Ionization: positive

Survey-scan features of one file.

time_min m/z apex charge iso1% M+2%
10.63 596.294 3.3e1 - - -
10.64 577.269 6.3e1 - - -
10.64 184.983 2.0e1 - - -
10.65 577.278 5.2e1 - - -
10.65 139.987 2.9e1 - - -
10.65 468.306 7.2e1 - - -
10.66 111.518 2.1e1 - - -
10.70 469.134 2.1e1 - - -
10.71 498.261 3.9e1 - - -
10.71 432.221 3.1e1 - - -
10.71 458.264 3.5e1 1 26 -
10.73 275.195 2.9e1 - - -
10.74 540.300 9.2e1 1 45 -
10.74 141.961 3.8e1 - - -
10.74 184.985 2.4e1 - - -
10.74 287.620 2.0e1 - - -
10.76 452.238 6.9e1 1 27 -
10.76 412.206 5.5e1 - - -
10.76 286.620 3.1e1 - - -
10.76 617.241 4.2e1 - - -
10.81 130.968 3.1e1 - - -
10.82 128.952 3.3e1 - - -
10.82 100.507 2.5e1 - - -
10.86 115.963 2.2e1 - - -
10.88 158.961 6.1e1 - - -
10.88 139.987 3.3e1 - - -
10.88 111.521 2.1e1 - - -
10.89 186.958 3.0e1 - - -
10.91 353.269 3.5e1 - - -
10.92 128.953 3.4e1 - - -
10.92 143.960 2.3e1 - - -
10.93 184.986 2.1e1 - - -
10.94 111.518 2.2e1 - - -
10.97 233.152 2.5e1 - - -
10.98 331.136 4.3e1 - - -
10.98 348.137 3.8e1 - - -
10.98 182.979 2.0e1 - - -
10.98 330.132 3.1e1 - - -
10.98 259.206 3.1e1 - - -
10.98 554.432 2.3e1 - - -
10.99 351.142 5.5e1 - - -
10.99 317.206 3.3e1 - - -
10.99 353.140 2.2e1 - - -
11.00 331.131 4.7e1 - - -
11.00 775.420 4.5e1 - - -
11.00 335.256 2.4e1 - - -
11.02 595.289 3.5e1 - - -
11.03 428.894 2.1e1 - - -
11.03 115.963 2.0e1 - - -
11.04 141.961 4.8e1 - - -
11.04 430.891 3.2e1 - - -
11.04 776.430 2.5e1 1 32 -
11.04 110.015 2.3e1 - - -
11.04 432.883 2.2e1 - - -
11.05 430.881 2.7e1 - - -
11.07 494.317 4.8e1 1 27 -
11.08 351.149 2.7e1 - - -
11.08 499.324 2.6e1 - - -
11.08 111.519 2.2e1 - - -
11.10 696.407 3.0e1 - - -
11.10 263.229 2.1e1 - - -
11.11 355.284 3.0e1 - - -
11.11 661.377 2.7e1 - - -
11.12 1031.471 3.3e1 - - -
11.14 300.974 2.6e1 - - -
11.14 229.051 2.1e1 - - -
11.15 558.169 7.8e1 - - -
11.15 559.173 6.8e1 - - -
11.15 1063.416 3.7e1 1 76 81
11.15 560.168 3.0e1 - - -
11.15 115.966 2.4e1 - - -
11.15 1031.489 5.2e1 - - -
11.15 1066.406 2.4e1 - - -
11.15 128.953 2.2e1 - - -
11.15 471.123 2.2e1 - - -
11.15 302.980 2.1e1 - - -
11.16 561.172 6.2e1 - - -
11.16 467.123 4.5e1 1 29 66
11.16 259.205 4.1e1 - - -
11.16 563.171 3.2e1 - - -
11.16 130.964 2.5e1 - - -
11.16 1067.435 2.5e1 - - -
11.16 984.553 2.2e1 - - -
11.17 1062.402 3.0e1 - - -
11.17 532.206 2.1e1 - - -
11.18 186.959 2.9e1 - - -
11.20 139.988 3.4e1 - - -
11.20 184.985 2.4e1 - - -
11.21 577.209 2.5e1 - - -
11.22 291.193 3.0e1 - - -
11.24 494.321 4.1e1 - - -
11.24 534.207 3.9e1 - - -
11.24 460.279 3.0e1 - - -
11.24 392.180 2.9e1 - - -
11.24 536.207 2.7e1 - - -
11.24 999.603 2.2e1 - - -
11.25 532.202 2.4e1 - - -
11.26 1019.600 2.5e1 - - -
11.26 337.160 2.3e1 - - -
11.26 527.227 2.2e1 - - -
11.26 334.155 2.1e1 - - -
11.28 548.290 9.5e1 2 63 -
11.28 549.289 6.7e1 2 47 -
11.28 288.629 5.1e1 2 36 -
11.28 1093.571 3.7e1 - - -
11.28 558.282 3.2e1 - - -
11.28 335.161 3.2e1 - - -
11.28 1092.564 3.0e1 - - -
11.29 546.787 6.9e1 - - -
11.29 619.257 5.7e1 - - -
11.29 806.958 5.5e1 2 58 -
11.29 1120.590 5.2e1 - - -
11.29 337.168 4.0e1 - - -
11.29 1066.625 3.8e1 - - -
11.30 1056.624 8.9e1 1 59 -
11.30 1122.576 4.6e1 - - -
11.30 453.237 4.4e1 - - -
11.30 184.074 4.4e1 - - -
11.30 1151.519 2.5e1 - - -
11.31 524.098 3.5e1 - - -
11.31 1152.522 3.3e1 - - -
11.31 622.264 3.1e1 - - -
11.31 602.254 5.1e1 1 61 -
11.31 623.249 2.4e1 - - -
11.32 639.191 2.4e1 - - -
11.33 184.984 2.2e1 - - -
11.33 130.968 2.2e1 - - -
11.34 596.305 7.5e1 1 35 -
11.34 562.268 5.1e1 - - -
11.36 1149.507 3.1e1 - - -
11.36 262.226 2.8e1 - - -
11.37 546.357 8.0e1 - - -
11.37 544.264 5.3e1 - - -
11.37 113.963 4.1e1 - - -
11.37 1147.502 3.1e1 - - -
11.37 617.234 2.5e1 - - -
11.37 569.241 4.1e1 - - -
11.37 243.211 3.7e1 - - -
11.37 1053.613 3.5e1 - - -
11.38 1036.591 5.2e1 - - -
11.38 515.315 2.8e1 - - -
11.38 775.414 2.7e1 - - -
11.38 542.275 2.7e1 - - -
11.38 286.117 2.0e1 - - -
11.39 545.262 2.7e1 - - -
11.40 701.364 8.4e1 1 54 -
11.41 696.416 2.8e1 - - -
11.41 128.954 2.3e1 - - -
11.42 263.233 3.4e1 - - -
11.42 139.989 3.5e1 - - -
11.46 775.425 3.2e1 - - -
11.47 558.162 5.0e1 - - -
11.47 642.246 2.1e1 - - -
11.48 467.120 2.8e1 1 50 -
11.48 155.004 2.5e1 - - -
11.48 1031.489 2.1e1 - - -
11.48 559.175 4.3e1 - - -
11.48 560.185 3.5e1 - - -
11.48 1067.450 3.3e1 - - -
11.48 275.197 2.8e1 - - -
11.49 505.252 9.3e1 - - -
11.49 259.203 6.3e1 - - -
11.49 561.169 4.9e1 1 35 -
11.49 471.137 4.1e1 - - -
11.49 1038.470 3.5e1 - - -
11.49 577.212 2.7e1 - - -
11.49 1033.489 2.1e1 - - -
11.50 1009.492 8.7e1 1 45 -
11.50 259.206 7.2e1 - - -
11.50 410.189 4.5e1 - - -
11.50 1036.454 3.3e1 1 79 -
11.50 563.181 3.1e1 - - -
11.50 1004.516 2.7e1 - - -
11.50 1066.451 2.5e1 - - -
11.51 534.212 4.4e1 - - -
11.51 1065.430 4.1e1 - - -
11.51 469.119 3.8e1 - - -
11.51 560.174 3.4e1 - - -
11.51 392.183 3.3e1 - - -
11.51 241.196 2.8e1 - - -
11.51 532.213 2.3e1 - - -
11.51 128.952 2.0e1 - - -
11.52 489.254 8.4e1 1 29 -
11.52 992.589 5.3e1 - - -
11.52 561.181 4.4e1 - - -
11.52 413.209 3.0e1 - - -
11.52 525.757 2.5e1 - - -
11.52 300.977 2.1e1 - - -
11.53 529.250 8.6e1 1 40 -
11.53 1025.575 6.2e1 - - -
11.53 992.571 3.4e1 - - -
11.53 1014.506 2.7e1 - - -
11.53 541.264 2.4e1 - - -
11.53 1027.595 5.7e1 - - -
11.53 1013.523 4.4e1 - - -
11.53 541.754 3.4e1 - - -
11.53 1078.492 2.7e1 - - -
11.54 619.250 6.5e1 - - -
11.54 549.289 6.0e1 - - -
11.54 1048.569 5.3e1 - - -
